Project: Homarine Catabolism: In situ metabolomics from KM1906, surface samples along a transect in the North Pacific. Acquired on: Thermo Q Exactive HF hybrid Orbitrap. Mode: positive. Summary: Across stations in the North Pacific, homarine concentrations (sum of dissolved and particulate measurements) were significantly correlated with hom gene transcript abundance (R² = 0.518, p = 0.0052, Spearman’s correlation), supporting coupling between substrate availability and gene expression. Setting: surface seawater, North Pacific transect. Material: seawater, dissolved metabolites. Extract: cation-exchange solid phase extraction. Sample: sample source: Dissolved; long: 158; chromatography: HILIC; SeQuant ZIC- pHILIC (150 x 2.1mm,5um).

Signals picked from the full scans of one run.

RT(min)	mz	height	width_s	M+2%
0.06	123.117	1.1e5	6	-
0.07	122.060	1.1e5	6	-
0.07	99.056	1.0e5	5	-
0.10	400.887	9.2e4	8	-
0.10	223.096	7.7e4	6	-
0.10	91.051	7.0e4	6	-
0.12	144.927	6.8e4	3	-
0.12	68.050	6.2e4	6	-
0.12	127.087	6.0e4	8	-
0.14	133.134	1.1e5	12	-
0.14	110.060	4.7e4	14	-
0.14	365.103	4.4e4	6	-
0.15	257.153	1.1e5	20	-
0.15	141.113	7.0e4	15	-
0.17	363.088	1.1e5	7	-
0.17	408.145	7.8e4	9	-
0.17	410.161	6.2e4	6	-
0.17	343.295	5.3e4	87	-
0.17	312.229	4.8e4	22	-
0.17	289.248	3.7e4	6	-
0.17	95.019	2.9e4	33	-
0.17	436.177	2.9e4	7	-
0.17	142.159	2.6e4	9	-
0.18	93.022	9.8e4	48	-
0.18	150.128	3.3e4	18	-
0.20	165.113	8.1e4	7	-
0.20	130.065	6.5e4	22	-
0.20	342.107	6.0e4	80	-
0.20	456.883	2.2e4	6	-
0.20	123.081	1.6e4	21	-
0.20	399.891	1.6e4	11	-
0.21	81.053	2.6e4	8	-
0.21	123.940	1.9e4	8	-
0.23	285.200	6.0e4	72	-
0.23	136.112	3.9e4	35	-
0.24	191.111	2.1e4	8	-
0.24	81.070	1.6e4	19	-
0.26	270.038	1.9e4	19	-
0.26	194.997	1.7e4	39	-
0.28	195.088	4.4e4	28	-
